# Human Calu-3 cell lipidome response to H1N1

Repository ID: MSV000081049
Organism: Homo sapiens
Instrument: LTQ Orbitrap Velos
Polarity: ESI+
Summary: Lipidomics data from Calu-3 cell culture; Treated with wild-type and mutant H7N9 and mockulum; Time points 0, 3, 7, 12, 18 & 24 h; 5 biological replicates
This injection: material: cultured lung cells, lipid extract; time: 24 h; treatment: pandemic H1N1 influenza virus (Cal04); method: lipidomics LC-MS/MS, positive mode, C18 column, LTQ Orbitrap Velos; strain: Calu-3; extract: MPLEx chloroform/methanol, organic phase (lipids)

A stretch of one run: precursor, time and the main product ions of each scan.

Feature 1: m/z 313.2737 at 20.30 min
mzs = np.array([193.118,313.277,295.257,205.094,281.278,183.023,239.145,257.273,253.184,296.291])
intensities = np.array([100,87,53,52,35,34,26,24,24,23])

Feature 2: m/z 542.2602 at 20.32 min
mzs = np.array([367.186,525.349,209.096,283.115,524.618,311.148,297.158,507.292,482.322,215.109])
intensities = np.array([100,96,44,36,30,18,12,8,8,6])

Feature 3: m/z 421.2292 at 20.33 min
mzs = np.array([365.166,266.284,267.287,309.104])
intensities = np.array([100,21,15,4])

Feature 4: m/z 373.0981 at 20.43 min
mzs = np.array([283.263,284.266,287.006,357.068,187.097,268.995,285.009,246.962,111.044,286.007])
intensities = np.array([100,90,25,12,6,4,4,4,3,3])

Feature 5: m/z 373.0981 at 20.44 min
mzs = np.array([283.272,357.060,284.266,355.377,187.073])
intensities = np.array([100,40,17,4,2])

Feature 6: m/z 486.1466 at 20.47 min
mzs = np.array([463.130,430.162,429.088,429.158,443.252,272.209,280.118,223.051,445.118,279.114])
intensities = np.array([100,64,55,25,24,12,11,10,9,8])

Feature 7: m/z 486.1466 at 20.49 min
mzs = np.array([445.113,430.150,429.195,443.295,336.136,468.311,242.128,272.150,467.380,463.116])
intensities = np.array([100,78,44,28,9,9,8,7,6,6])

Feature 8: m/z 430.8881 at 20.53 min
mzs = np.array([320.883,318.887,208.892,311.314,210.862,413.262,372.928,343.132])
intensities = np.array([100,49,11,8,5,3,2,2])

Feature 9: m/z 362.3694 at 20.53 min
mzs = np.array([362.369,120.089,119.086,241.272,242.275,121.092,240.268,243.287,244.292])
intensities = np.array([100,18,18,6,4,4,1,1,1])

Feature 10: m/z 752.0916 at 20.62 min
mzs = np.array([143.070,653.492,115.075,654.497,171.065,184.073,113.060,327.177,647.048,133.087])
intensities = np.array([100,66,59,30,25,22,12,11,10,5])

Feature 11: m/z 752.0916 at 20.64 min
mzs = np.array([735.084,653.544,734.424,170.995,733.341,735.801,654.614,667.238])
intensities = np.array([100,18,14,10,4,4,4,3])

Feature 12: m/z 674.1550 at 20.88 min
mzs = np.array([656.447,210.040,657.500,614.335,612.973,589.340,460.272,615.545,595.506,286.241])
intensities = np.array([100,79,15,6,6,6,5,3,3,3])

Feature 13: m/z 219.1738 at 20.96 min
mzs = np.array([203.166,201.132,135.077,163.124,159.084,202.234,177.855,109.144,161.197])
intensities = np.array([100,32,32,28,21,11,9,6,6])

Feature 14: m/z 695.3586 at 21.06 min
mzs = np.array([610.290,677.390,686.594,597.548,687.237,506.597,636.478,678.347,634.516,658.765])
intensities = np.array([100,38,32,14,13,11,9,9,8,7])

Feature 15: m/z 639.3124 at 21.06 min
mzs = np.array([583.248,527.186,582.246,526.183,639.311,394.089,395.091,393.086,337.024,471.123])
intensities = np.array([100,34,22,16,14,8,7,5,3,3])

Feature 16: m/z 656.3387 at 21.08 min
mzs = np.array([639.358,638.658,599.874,614.227,640.530])
intensities = np.array([100,11,4,2,2])

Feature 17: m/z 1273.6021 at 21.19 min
mzs = np.array([637.364,581.273,525.315,469.174])
intensities = np.array([100,47,15,2])

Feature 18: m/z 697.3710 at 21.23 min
mzs = np.array([581.242,637.304,659.286,525.178,509.128,553.383,654.296,510.131,527.168,95.021])
intensities = np.array([100,76,17,10,4,3,3,3,3,3])

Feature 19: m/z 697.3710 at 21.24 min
mzs = np.array([637.398,659.352,680.041,638.516,688.778,663.288,641.316,612.797,531.036,661.462])
intensities = np.array([100,19,7,6,5,5,4,4,4,3])

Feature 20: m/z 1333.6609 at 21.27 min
mzs = np.array([1243.914,1315.692,1005.145,697.561,1293.090,591.102,271.968,1115.653,1289.414,1220.639])
intensities = np.array([100,94,90,64,61,37,28,27,22,22])

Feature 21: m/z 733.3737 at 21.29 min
mzs = np.array([184.073,185.076,525.164,191.142,659.277,558.788,209.005,527.166,657.045,722.222])
intensities = np.array([100,12,6,4,4,3,3,3,3,3])

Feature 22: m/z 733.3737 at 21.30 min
mzs = np.array([716.441,693.302,697.968,681.627,714.897,515.021,709.700,514.206,675.317,717.364])
intensities = np.array([100,91,86,74,45,44,29,23,21,19])

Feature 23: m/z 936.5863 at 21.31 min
mzs = np.array([895.143,851.819,717.042,847.665,587.288,857.747,893.031,653.494,699.601,777.715])
intensities = np.array([100,80,73,61,61,61,58,58,56,52])

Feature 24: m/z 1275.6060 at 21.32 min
mzs = np.array([638.301,637.456,639.300,582.279,581.260,583.322,1063.209,1058.303,639.946,526.297])
intensities = np.array([100,71,70,28,25,23,13,9,8,8])

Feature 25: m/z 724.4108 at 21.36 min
mzs = np.array([677.069,707.652,656.352,333.841,632.167,332.274,441.020,597.517,502.298,509.151])
intensities = np.array([100,87,86,77,70,59,59,58,51,50])

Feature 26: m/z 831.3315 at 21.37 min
mzs = np.array([184.073,185.077,525.160,310.029,655.116,128.942,705.631,216.809,265.936,165.873])
intensities = np.array([100,12,10,4,4,4,4,4,3,3])

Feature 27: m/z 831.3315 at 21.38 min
mzs = np.array([813.548,771.571,646.684,305.134,772.707,799.609,788.626,653.448,807.219,790.566])
intensities = np.array([100,59,50,50,44,43,37,33,30,28])

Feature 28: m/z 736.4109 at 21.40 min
mzs = np.array([719.391,658.301,705.776,656.272,549.525,663.163,708.322,359.213,720.449,639.401])
intensities = np.array([100,40,28,27,27,24,23,22,22,22])

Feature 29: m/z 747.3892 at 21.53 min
mzs = np.array([662.518,184.025,729.634,715.915,480.779,700.417,718.321,527.472,543.188,701.447])
intensities = np.array([100,68,61,43,39,30,30,29,29,27])

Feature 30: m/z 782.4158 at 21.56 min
mzs = np.array([723.701,764.471,700.169,599.641,738.282,660.500,720.223,582.681,667.760,766.202])
intensities = np.array([100,59,59,53,42,33,29,19,12,11])
